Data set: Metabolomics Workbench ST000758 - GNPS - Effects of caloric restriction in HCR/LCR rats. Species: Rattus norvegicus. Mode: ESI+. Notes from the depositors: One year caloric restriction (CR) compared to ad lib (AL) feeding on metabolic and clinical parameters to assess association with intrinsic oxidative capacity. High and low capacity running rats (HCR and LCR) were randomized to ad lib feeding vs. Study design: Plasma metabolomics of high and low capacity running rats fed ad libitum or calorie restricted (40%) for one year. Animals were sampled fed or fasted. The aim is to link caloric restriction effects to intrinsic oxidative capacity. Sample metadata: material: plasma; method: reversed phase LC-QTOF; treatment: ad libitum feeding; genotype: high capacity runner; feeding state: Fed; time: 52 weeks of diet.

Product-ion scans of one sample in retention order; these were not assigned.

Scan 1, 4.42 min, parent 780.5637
|mz|height|
|-----|-----|
|184.073|4|
|383.334|1|
|579.492|1|
|597.503|11|
|721.499|11|
|745.515|1|
|762.540|2|
|772.542|1|
|780.567|100|

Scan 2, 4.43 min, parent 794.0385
|mz|height|
|-----|-----|
|86.096|1|
|184.073|2|
|478.260|1|
|478.326|6|
|479.323|2|
|518.326|4|
|519.321|2|
|535.276|1|
|573.491|1|
|574.477|1|
|589.484|1|
|611.459|8|
|665.906|1|
|665.930|2|
|735.452|12|
|753.443|2|
|754.450|1|
|756.556|2|
|764.501|2|
|775.536|1|
|776.562|2|
|794.038|100|

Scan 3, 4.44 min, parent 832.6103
|mz|height|
|-----|-----|
|184.073|25|
|756.553|100|
|774.561|68|
|782.566|11|
|800.578|13|
|814.561|13|

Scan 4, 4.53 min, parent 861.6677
|mz|height|
|-----|-----|
|184.072|30|
|524.369|5|
|678.465|4|
|754.128|6|
|756.552|99|
|774.561|100|
|802.484|4|
|802.511|6|
|803.565|4|
|826.519|5|
|830.521|5|
|843.584|12|
|843.625|5|
|858.804|3|

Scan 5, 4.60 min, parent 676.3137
|mz|height|
|-----|-----|
|303.304|6|
|304.307|3|
|321.315|13|
|322.318|7|
|338.342|100|
|339.345|59|
|676.317|3|

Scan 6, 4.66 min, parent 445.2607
|mz|height|
|-----|-----|
|178.999|7|
|194.990|4|
|247.056|4|
|427.252|100|
|428.359|44|
|445.254|6|

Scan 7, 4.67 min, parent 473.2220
|mz|height|
|-----|-----|
|147.020|12|
|147.116|4|
|165.030|5|
|210.991|3|
|229.002|4|
|305.034|5|
|305.130|4|
|361.096|13|
|361.192|8|
|417.158|100|
|417.257|4|
|473.221|40|

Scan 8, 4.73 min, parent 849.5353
|mz|height|
|-----|-----|
|163.112|4|
|184.073|21|
|185.076|3|
|219.174|26|
|304.093|3|
|322.102|3|
|410.171|5|
|466.231|7|
|534.188|12|
|590.252|9|
|618.322|2|
|622.304|3|
|646.310|10|
|814.503|6|
|831.572|100|

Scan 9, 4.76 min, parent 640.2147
|mz|height|
|-----|-----|
|223.052|4|
|224.055|3|
|271.206|2|
|272.209|3|
|273.212|2|
|279.115|3|
|280.118|4|
|281.121|2|
|335.177|3|
|336.181|5|
|337.183|4|
|454.127|6|
|455.130|7|
|509.186|4|
|510.189|20|
|511.192|30|
|566.250|10|
|567.253|31|
|621.313|2|
|622.312|13|
|623.314|100|

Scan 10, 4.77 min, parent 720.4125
|mz|height|
|-----|-----|
|100.113|8|
|184.073|5|
|185.072|1|
|369.351|1|
|370.349|1|
|386.101|1|
|472.113|1|
|579.530|1|
|600.376|2|
|618.367|1|
|621.308|8|
|660.412|1|
|667.527|1|
|685.483|1|
|702.565|2|
|718.109|1|
|720.413|100|

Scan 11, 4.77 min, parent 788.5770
|mz|height|
|-----|-----|
|184.073|23|
|770.567|100|
|788.577|50|

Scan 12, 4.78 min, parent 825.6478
|mz|height|
|-----|-----|
|184.073|28|
|185.076|3|
|807.572|100|

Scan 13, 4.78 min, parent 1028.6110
|mz|height|
|-----|-----|
|391.283|2|
|509.184|4|
|565.244|9|
|621.309|100|
|638.334|37|
|1028.613|11|

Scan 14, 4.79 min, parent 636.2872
|mz|height|
|-----|-----|
|219.173|4|
|268.120|4|
|335.174|5|
|337.156|25|
|369.352|6|
|383.337|16|
|384.343|4|
|385.347|5|
|408.314|6|
|453.123|13|
|477.171|6|
|507.388|3|
|509.179|23|
|510.209|3|
|556.428|3|
|556.447|8|
|565.255|27|
|601.433|14|
|619.294|84|
|619.371|3|
|621.307|100|
|622.324|5|

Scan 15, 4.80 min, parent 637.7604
|mz|height|
|-----|-----|
|215.143|3|
|223.052|7|
|271.205|7|
|279.114|8|
|335.177|11|
|397.059|3|
|453.122|14|
|509.184|40|
|565.247|36|
|619.315|2|
|621.307|100|

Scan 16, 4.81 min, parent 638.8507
|mz|height|
|-----|-----|
|205.041|2|
|215.143|6|
|223.051|18|
|241.062|3|
|241.194|2|
|243.174|3|
|271.205|14|
|279.114|19|
|297.125|3|
|335.177|21|
|336.180|3|
|397.059|7|
|433.153|4|
|453.122|31|
|454.126|5|
|509.183|82|
|510.187|20|
|565.246|57|
|566.250|18|
|619.315|3|
|621.307|100|
|622.313|69|

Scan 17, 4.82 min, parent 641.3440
|mz|height|
|-----|-----|
|455.127|3|
|456.130|3|
|510.189|3|
|511.190|11|
|512.194|15|
|567.253|5|
|568.255|15|
|623.315|5|
|624.318|100|
|641.344|18|

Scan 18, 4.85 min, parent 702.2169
|mz|height|
|-----|-----|
|149.044|2|
|184.075|3|
|207.032|3|
|223.064|13|
|266.998|7|
|281.052|13|
|285.012|3|
|297.084|9|
|299.060|3|
|341.016|23|
|355.070|53|
|359.025|3|
|369.230|2|
|371.099|54|
|429.085|36|
|445.120|37|
|463.130|3|
|519.140|3|
|643.295|3|
|644.291|17|
|667.177|14|
|702.213|100|

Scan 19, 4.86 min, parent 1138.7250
|mz|height|
|-----|-----|
|509.182|3|
|565.245|5|
|621.309|100|
|638.335|54|
|1138.719|22|

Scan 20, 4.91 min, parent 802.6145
|mz|height|
|-----|-----|
|184.073|18|
|369.351|3|
|784.583|100|

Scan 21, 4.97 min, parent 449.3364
|mz|height|
|-----|-----|
|59.062|96|
|341.186|4|
|419.262|5|
|431.359|3|
|449.334|100|

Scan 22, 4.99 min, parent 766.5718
|mz|height|
|-----|-----|
|184.070|3|
|331.185|2|
|367.337|6|
|369.352|9|
|383.330|33|
|384.339|3|
|385.271|3|
|401.333|2|
|413.270|3|
|475.311|2|
|477.326|3|
|587.463|2|
|607.412|5|
|607.511|3|
|713.525|4|
|731.520|10|
|731.554|5|
|748.510|2|
|748.544|5|
|749.541|12|
|749.564|3|
|766.566|100|

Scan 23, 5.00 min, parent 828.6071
|mz|height|
|-----|-----|
|184.072|17|
|810.596|93|
|828.604|100|

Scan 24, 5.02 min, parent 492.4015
|mz|height|
|-----|-----|
|60.084|2|
|100.118|2|
|102.129|100|
|251.046|26|
|307.106|20|
|307.131|4|
|363.169|55|
|363.205|3|
|415.316|4|
|419.237|40|
|475.298|55|
|475.332|7|
|492.404|61|

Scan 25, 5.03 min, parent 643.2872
|mz|height|
|-----|-----|
|105.071|5|
|106.075|2|
|227.121|2|
|278.213|2|
|313.274|5|
|314.279|4|
|351.256|3|
|352.259|3|
|369.349|2|
|386.298|2|
|412.349|3|
|467.367|2|
|468.376|4|
|492.430|2|
|506.357|5|
|508.405|9|
|590.487|18|
|608.497|6|
|625.418|3|
|626.411|44|
|641.245|2|
|643.291|100|

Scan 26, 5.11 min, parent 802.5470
|mz|height|
|-----|-----|
|184.074|19|
|784.582|100|

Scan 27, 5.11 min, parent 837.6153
|mz|height|
|-----|-----|
|184.073|63|
|185.080|5|
|369.353|10|
|413.266|5|
|508.374|6|
|533.391|6|
|630.476|10|
|654.507|5|
|765.462|5|
|777.505|11|
|777.542|7|
|778.434|11|
|778.576|7|
|780.540|7|
|784.582|14|
|802.545|9|
|802.575|4|
|802.596|23|
|819.500|5|
|819.578|97|
|819.614|100|
|824.562|23|

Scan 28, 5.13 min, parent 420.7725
|mz|height|
|-----|-----|
|86.097|9|
|110.974|3|
|124.999|4|
|149.024|3|
|233.226|3|
|256.967|9|
|257.006|4|
|275.001|2|
|275.020|4|
|317.177|100|
|323.237|7|
|323.321|2|
|333.720|2|
|335.190|35|
|341.235|5|
|360.383|3|
|367.339|8|
|385.344|19|
|411.772|22|
|420.776|48|

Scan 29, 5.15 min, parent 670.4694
|mz|height|
|-----|-----|
|119.086|18|
|147.114|2|
|161.131|3|
|239.236|12|
|367.334|3|
|369.349|31|
|383.359|3|
|385.295|37|
|495.397|3|
|501.353|19|
|519.367|59|
|519.410|3|
|617.481|5|
|617.510|9|
|635.454|8|
|635.501|5|
|652.457|3|
|653.377|10|
|653.438|72|
|653.486|11|
|668.393|4|
|670.474|100|

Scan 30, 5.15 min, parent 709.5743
|mz|height|
|-----|-----|
|59.063|100|
|88.114|77|
|341.122|16|
|369.344|42|
|369.362|50|
|370.355|96|
|383.330|64|
|410.253|44|
|494.402|10|
|520.400|74|
|608.456|32|
|621.299|32|
|649.429|44|
|656.488|67|
|673.517|11|
|691.517|46|
|692.516|68|

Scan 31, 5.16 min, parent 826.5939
|mz|height|
|-----|-----|
|184.073|18|
|643.518|2|
|767.510|4|
|808.583|100|
|826.589|77|

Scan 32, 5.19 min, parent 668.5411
|mz|height|
|-----|-----|
|227.128|18|
|277.215|6|
|307.110|5|
|339.289|28|
|351.251|23|
|363.174|10|
|367.336|4|
|369.349|12|
|419.236|6|
|437.364|12|
|493.389|22|
|509.386|7|
|517.424|6|
|533.419|37|
|550.450|3|
|615.498|100|
|627.312|3|
|633.506|42|
|650.497|3|
|650.529|2|
|651.380|65|
|668.540|93|

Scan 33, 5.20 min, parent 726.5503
|mz|height|
|-----|-----|
|277.213|4|
|313.275|4|
|367.251|3|
|367.333|2|
|369.351|8|
|383.331|11|
|397.294|12|
|435.276|9|
|453.274|5|
|491.422|2|
|507.402|5|
|567.383|5|
|589.476|10|
|605.478|10|
|607.484|4|
|673.506|9|
|685.261|3|
|691.520|7|
|691.535|4|
|708.528|3|
|709.496|3|
|726.550|100|

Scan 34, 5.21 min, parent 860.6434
|mz|height|
|-----|-----|
|184.073|13|
|600.505|4|
|784.580|100|
|802.593|77|
|825.583|2|
|842.572|4|

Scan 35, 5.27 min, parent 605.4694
|mz|height|
|-----|-----|
|133.101|3|
|161.130|2|
|165.167|2|
|201.165|3|
|243.215|4|
|293.210|33|
|369.337|4|
|369.356|24|
|370.355|46|
|370.376|9|
|383.311|4|
|383.330|2|
|386.349|4|
|588.477|6|
|605.470|100|

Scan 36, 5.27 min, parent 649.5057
|mz|height|
|-----|-----|
|133.094|4|
|145.097|4|
|255.211|5|
|281.121|23|
|293.208|43|
|311.258|11|
|333.234|17|
|339.280|34|
|367.331|6|
|369.324|18|
|370.346|54|
|464.306|13|
|614.476|34|
|614.507|61|
|631.440|23|
|631.486|100|

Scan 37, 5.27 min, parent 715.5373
|mz|height|
|-----|-----|
|147.111|5|
|184.075|71|
|201.156|11|
|325.380|4|
|333.187|7|
|369.335|4|
|381.308|4|
|383.331|100|
|384.342|18|
|621.474|15|
|662.484|21|
|679.512|21|
|680.490|16|
|697.516|69|

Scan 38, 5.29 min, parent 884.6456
|mz|height|
|-----|-----|
|184.072|12|
|808.579|100|
|826.592|61|
|831.609|2|
|849.595|3|
|866.574|3|
|866.598|2|
|884.640|54|

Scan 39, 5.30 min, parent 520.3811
|mz|height|
|-----|-----|
|81.068|5|
|97.105|2|
|108.047|7|
|135.113|3|
|147.120|9|
|152.035|25|
|161.129|18|
|175.152|9|
|184.071|9|
|215.184|4|
|217.205|8|
|233.227|5|
|243.220|2|
|247.240|2|
|259.246|10|
|367.331|9|
|368.342|6|
|369.349|100|
|387.357|9|
|503.315|12|
|506.359|7|
|520.373|60|

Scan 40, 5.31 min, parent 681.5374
|mz|height|
|-----|-----|
|59.063|6|
|59.074|1|
|199.145|1|
|263.171|1|
|369.347|4|
|370.352|3|
|509.191|1|
|621.307|2|
|663.482|1|
|664.451|6|
|664.506|1|
|681.538|100|

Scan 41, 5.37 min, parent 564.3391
|mz|height|
|-----|-----|
|195.061|20|
|196.066|5|
|203.140|2|
|217.159|3|
|219.174|51|
|260.163|25|
|263.132|2|
|267.263|2|
|276.231|2|
|346.173|39|
|367.336|2|
|369.342|3|
|385.347|2|
|413.322|3|
|460.303|2|
|508.261|2|
|529.380|2|
|529.418|5|
|546.478|1|
|547.375|5|
|547.404|3|
|564.342|100|

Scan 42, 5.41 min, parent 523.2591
|mz|height|
|-----|-----|
|107.052|9|
|117.077|2|
|131.088|2|
|159.020|6|
|159.080|24|
|215.085|6|
|227.085|3|
|253.120|10|
|330.967|2|
|358.987|1|
|404.319|1|
|452.248|3|
|523.262|100|

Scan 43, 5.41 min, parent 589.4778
|mz|height|
|-----|-----|
|137.135|2|
|243.208|2|
|259.211|2|
|261.218|3|
|311.253|4|
|313.272|3|
|333.245|3|
|335.268|2|
|351.187|3|
|367.341|3|
|368.332|1|
|369.360|6|
|370.352|1|
|384.332|4|
|529.326|3|
|571.472|30|
|589.482|100|

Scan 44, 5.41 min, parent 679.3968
|mz|height|
|-----|-----|
|59.062|5|
|184.074|1|
|311.102|1|
|340.354|18|
|369.345|1|
|619.443|1|
|621.346|5|
|662.427|1|
|662.481|2|
|677.212|1|
|677.229|1|
|679.390|100|

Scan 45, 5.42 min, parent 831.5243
|mz|height|
|-----|-----|
|163.112|3|
|184.073|20|
|185.076|5|
|186.076|3|
|219.172|14|
|350.169|4|
|568.343|11|
|660.363|3|
|686.455|2|
|702.362|3|
|758.440|4|
|771.546|5|
|772.520|4|
|772.548|2|
|786.503|74|
|796.553|6|
|796.599|3|
|811.591|7|
|812.583|2|
|813.609|100|
|814.589|3|

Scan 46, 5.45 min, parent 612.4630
|mz|height|
|-----|-----|
|147.118|2|
|208.098|2|
|226.111|2|
|243.227|3|
|281.052|3|
|297.081|2|
|299.255|5|
|335.254|4|
|355.074|3|
|363.169|6|
|369.349|22|
|419.222|2|
|539.287|3|
|559.469|5|
|576.429|4|
|576.466|2|
|577.481|12|
|594.461|3|
|595.354|27|
|595.432|4|
|610.548|2|
|612.460|100|

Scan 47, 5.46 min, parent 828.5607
|mz|height|
|-----|-----|
|184.073|18|
|810.595|100|

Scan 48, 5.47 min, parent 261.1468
|mz|height|
|-----|-----|
|54.988|3|
|56.969|8|
|92.049|13|
|98.976|100|
|99.981|32|
|116.985|26|
|140.014|4|
|141.004|33|
|158.998|26|
|160.000|48|
|178.014|9|

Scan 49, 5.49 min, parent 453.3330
|mz|height|
|-----|-----|
|88.114|3|
|187.035|19|
|239.144|2|
|435.383|7|
|436.370|1|
|453.332|100|

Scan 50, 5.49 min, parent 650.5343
|mz|height|
|-----|-----|
|261.219|5|
|335.256|7|
|337.270|11|
|369.348|4|
|523.456|2|
|597.484|20|
|615.496|100|
|650.528|15|

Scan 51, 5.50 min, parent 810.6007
|mz|height|
|-----|-----|
|184.072|12|
|369.349|2|
|481.339|1|
|519.336|1|
|631.491|2|
|651.471|2|
|757.536|1|
|757.573|2|
|775.549|3|
|792.584|38|
|793.578|1|
|810.594|100|

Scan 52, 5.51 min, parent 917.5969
|mz|height|
|-----|-----|
|217.160|3|
|219.173|20|
|306.107|4|
|468.210|3|
|469.362|4|
|470.365|21|
|471.364|7|
|471.384|3|
|519.198|5|
|524.278|7|
|552.353|3|
|575.267|3|
|631.333|13|
|743.443|6|
|770.491|10|
|808.569|3|
|808.592|3|
|812.600|3|
|830.619|5|
|882.611|5|
|900.632|11|
|917.599|100|

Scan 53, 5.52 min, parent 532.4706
|mz|height|
|-----|-----|
|89.003|2|
|102.128|35|
|120.088|1|
|135.119|1|
|143.022|7|
|159.121|8|
|367.341|22|
|381.349|12|
|385.346|23|
|399.279|3|
|399.369|12|
|413.285|10|
|435.370|7|
|497.411|19|
|514.420|6|
|515.403|19|
|515.426|8|
|532.464|100|

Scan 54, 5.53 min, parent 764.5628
|mz|height|
|-----|-----|
|293.209|7|
|367.336|4|
|369.358|3|
|383.333|13|
|396.194|2|
|437.322|4|
|437.339|2|
|465.286|9|
|491.302|7|
|579.548|4|
|581.432|2|
|589.461|2|
|605.471|11|
|631.493|11|
|705.450|2|
|711.541|4|
|729.507|3|
|729.541|8|
|746.525|4|
|747.521|8|
|747.549|8|
|764.556|100|

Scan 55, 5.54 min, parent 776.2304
|mz|height|
|-----|-----|
|149.043|1|
|184.072|1|
|207.030|1|
|221.084|1|
|223.063|6|
|266.997|3|
|281.049|14|
|297.081|6|
|299.062|3|
|341.016|14|
|355.068|38|
|359.028|2|
|371.100|42|
|389.110|3|
|415.034|2|
|429.087|22|
|445.117|22|
|503.103|14|
|519.140|5|
|741.193|15|
|741.524|1|
|776.230|100|

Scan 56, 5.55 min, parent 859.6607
|mz|height|
|-----|-----|
|184.073|9|
|413.262|17|
|469.325|5|
|469.363|3|
|801.569|1|
|823.541|1|
|824.594|1|
|841.530|1|
|841.597|2|
|842.591|2|
|856.879|1|
|859.657|100|

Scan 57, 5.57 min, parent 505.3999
|mz|height|
|-----|-----|
|59.062|42|
|117.041|1|
|170.927|5|
|408.334|7|
|470.386|16|
|505.397|100|

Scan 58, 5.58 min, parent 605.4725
|mz|height|
|-----|-----|
|59.063|2|
|151.110|1|
|161.133|2|
|205.124|2|
|237.092|2|
|247.243|1|
|277.211|1|
|293.202|2|
|349.234|3|
|351.251|1|
|369.186|1|
|369.339|15|
|369.364|4|
|370.357|32|
|412.352|3|
|527.355|2|
|545.315|11|
|545.355|13|
|563.311|2|
|587.457|4|
|587.478|27|
|605.469|100|

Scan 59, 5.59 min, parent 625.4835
|mz|height|
|-----|-----|
|59.064|3|
|121.099|3|
|135.117|2|
|239.143|3|
|243.208|2|
|257.114|4|
|257.147|7|
|260.210|6|
|313.288|5|
|314.275|11|
|333.249|5|
|334.251|4|
|352.223|3|
|369.346|3|
|369.360|10|
|370.359|6|
|371.368|4|
|572.472|17|
|590.455|15|
|590.486|54|
|607.455|2|
|625.490|100|

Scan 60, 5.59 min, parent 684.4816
|mz|height|
|-----|-----|
|161.132|3|
|175.159|4|
|203.179|4|
|257.230|2|
|285.012|3|
|341.016|14|
|369.351|100|
|383.243|16|
|383.324|5|
|400.975|4|
|429.097|4|
|495.409|24|
|553.447|4|
|643.283|15|
|643.325|3|
|649.441|8|
|649.467|5|
|649.500|5|
|666.510|4|
|667.448|18|
|667.490|6|
